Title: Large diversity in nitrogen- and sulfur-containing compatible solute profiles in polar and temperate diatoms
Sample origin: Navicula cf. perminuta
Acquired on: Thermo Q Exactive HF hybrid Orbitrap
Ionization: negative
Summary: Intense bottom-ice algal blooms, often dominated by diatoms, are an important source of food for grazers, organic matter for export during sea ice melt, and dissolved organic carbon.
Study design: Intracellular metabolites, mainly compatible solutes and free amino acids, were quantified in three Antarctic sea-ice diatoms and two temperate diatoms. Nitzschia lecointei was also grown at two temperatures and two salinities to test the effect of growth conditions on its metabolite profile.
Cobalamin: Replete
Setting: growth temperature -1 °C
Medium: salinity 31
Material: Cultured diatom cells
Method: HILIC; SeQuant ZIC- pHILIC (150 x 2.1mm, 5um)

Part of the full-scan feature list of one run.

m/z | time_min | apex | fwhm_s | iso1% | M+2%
115.075 | 17.21 | 1.2e5 | 7 | - | -
133.984 | 17.21 | 1.1e5 | 10 | - | -
246.930 | 17.22 | 2.2e5 | 81 | - | -
60.973 | 17.22 | 1.7e5 | 10 | - | -
82.040 | 17.24 | 5.5e5 | 16 | - | -
108.019 | 17.24 | 4.1e5 | 6 | - | -
60.947 | 17.24 | 3.6e5 | 26 | - | -
61.027 | 17.24 | 2.8e5 | 18 | - | -
116.024 | 17.24 | 2.7e5 | 14 | - | -
166.061 | 17.24 | 2.3e5 | 13 | - | -
213.074 | 17.24 | 1.9e5 | 6 | - | -
249.970 | 17.24 | 1.3e5 | 29 | - | -
179.057 | 17.24 | 1.0e5 | 8 | - | -
127.050 | 17.24 | 1.0e5 | 9 | - | -
72.008 | 17.25 | 1.5e5 | 13 | - | -
112.039 | 17.27 | 1.1e5 | 11 | - | -
137.940 | 17.30 | 1.5e5 | 25 | - | -
143.107 | 17.30 | 1.3e5 | 29 | - | -
152.046 | 17.32 | 2.2e5 | 17 | - | -
135.055 | 17.32 | 2.1e5 | 9 | - | -
94.029 | 17.32 | 1.8e5 | 18 | - | -
164.046 | 17.32 | 1.5e5 | 17 | - | -
150.030 | 17.32 | 1.4e5 | 13 | - | -
156.056 | 17.32 | 1.1e5 | 14 | - | -
123.901 | 17.33 | 1.3e5 | 7 | - | -
134.981 | 17.33 | 1.2e5 | 38 | - | -
206.163 | 17.33 | 1.1e5 | 8 | - | -
115.003 | 17.33 | 1.0e5 | 10 | - | -
202.073 | 17.36 | 2.3e5 | 12 | - | -
228.089 | 17.36 | 2.1e5 | 11 | - | -
173.083 | 17.36 | 1.8e5 | 15 | - | -
210.078 | 17.36 | 1.5e5 | 9 | - | -
134.071 | 17.36 | 1.3e5 | 16 | - | -
135.030 | 17.36 | 9.5e4 | 9 | - | -
148.051 | 17.38 | 7.0e5 | 16 | - | -
120.056 | 17.38 | 6.8e5 | 15 | - | -
118.040 | 17.38 | 6.4e5 | 14 | - | -
121.040 | 17.38 | 3.5e5 | 6 | - | -
173.046 | 17.38 | 2.0e5 | 40 | - | -
113.035 | 17.38 | 1.6e5 | 15 | - | -
65.013 | 17.39 | 7.1e5 | 8 | - | -
119.024 | 17.39 | 2.4e5 | 16 | - | -
201.078 | 17.39 | 1.9e5 | 18 | - | -
69.008 | 17.39 | 1.8e5 | 12 | - | -
88.003 | 17.39 | 1.4e5 | 18 | - | -
120.019 | 17.39 | 1.3e5 | 17 | - | -
112.998 | 17.39 | 1.1e5 | 14 | - | -
133.984 | 17.39 | 1.0e5 | 7 | - | -
188.954 | 17.39 | 8.9e4 | 9 | - | -
115.075 | 17.39 | 8.5e4 | 8 | - | -
100.039 | 17.41 | 1.5e5 | 5 | - | -
96.969 | 17.41 | 1.4e5 | 13 | - | -
115.039 | 17.43 | 1.4e5 | 16 | - | -
95.979 | 17.43 | 1.3e5 | 11 | - | -
111.008 | 17.43 | 8.6e4 | 9 | - | -
72.008 | 17.44 | 1.1e5 | 8 | - | -
122.966 | 17.44 | 9.1e4 | 11 | - | -
222.915 | 17.48 | 1.1e5 | 16 | - | -
61.115 | 17.49 | 6.4e5 | 44 | - | -
60.869 | 17.49 | 5.5e5 | 32 | - | -
98.955 | 17.54 | 1.4e5 | 17 | - | -
61.009 | 17.57 | 1.8e5 | 17 | - | -
80.011 | 17.57 | 1.0e5 | 10 | - | -
60.967 | 17.59 | 7.1e5 | 11 | - | -
61.017 | 17.61 | 5.7e5 | 5 | - | -
100.039 | 17.61 | 1.2e5 | 14 | - | -
137.940 | 17.61 | 1.2e5 | 10 | - | -
133.984 | 17.61 | 8.5e4 | 9 | - | -
60.869 | 17.62 | 4.3e5 | 7 | - | -
61.004 | 17.62 | 2.4e5 | 20 | - | -
227.436 | 17.62 | 2.3e5 | 39 | - | -
190.974 | 17.65 | 1.2e5 | 28 | - | -
102.055 | 17.65 | 1.1e5 | 11 | - | -
87.019 | 17.67 | 1.7e5 | 43 | - | -
88.003 | 17.67 | 1.3e5 | 14 | - | -
66.009 | 17.69 | 6.9e5 | 9 | - | -
67.029 | 17.69 | 2.2e5 | 8 | - | -
166.061 | 17.69 | 2.0e5 | 44 | - | -
134.071 | 17.69 | 1.7e5 | 24 | - | -
72.992 | 17.69 | 1.5e5 | 13 | - | -
164.046 | 17.69 | 1.5e5 | 19 | - | -
139.050 | 17.69 | 1.4e5 | 6 | - | -
60.869 | 17.72 | 6.2e5 | 7 | - | -
238.948 | 17.72 | 1.8e5 | 76 | - | -
110.024 | 17.72 | 1.3e5 | 20 | - | -
213.074 | 17.75 | 1.9e5 | 6 | - | -
171.011 | 17.75 | 1.2e5 | 9 | - | -
163.062 | 17.78 | 6.5e5 | 29 | - | -
146.071 | 17.78 | 2.3e5 | 14 | - | -
133.040 | 17.78 | 2.2e5 | 11 | - | -
118.040 | 17.80 | 7.3e5 | 12 | - | -
130.040 | 17.80 | 6.9e5 | 11 | - | -
90.009 | 17.80 | 5.6e5 | 12 | - | -
157.051 | 17.80 | 5.5e5 | 13 | - | -
61.115 | 17.80 | 5.0e5 | 6 | - | -
159.067 | 17.80 | 4.9e5 | 14 | - | -
116.024 | 17.80 | 3.5e5 | 5 | - | -
89.013 | 17.80 | 3.1e5 | 8 | - | -
61.027 | 17.80 | 2.8e5 | 19 | - | -
172.062 | 17.80 | 2.8e5 | 15 | - | -
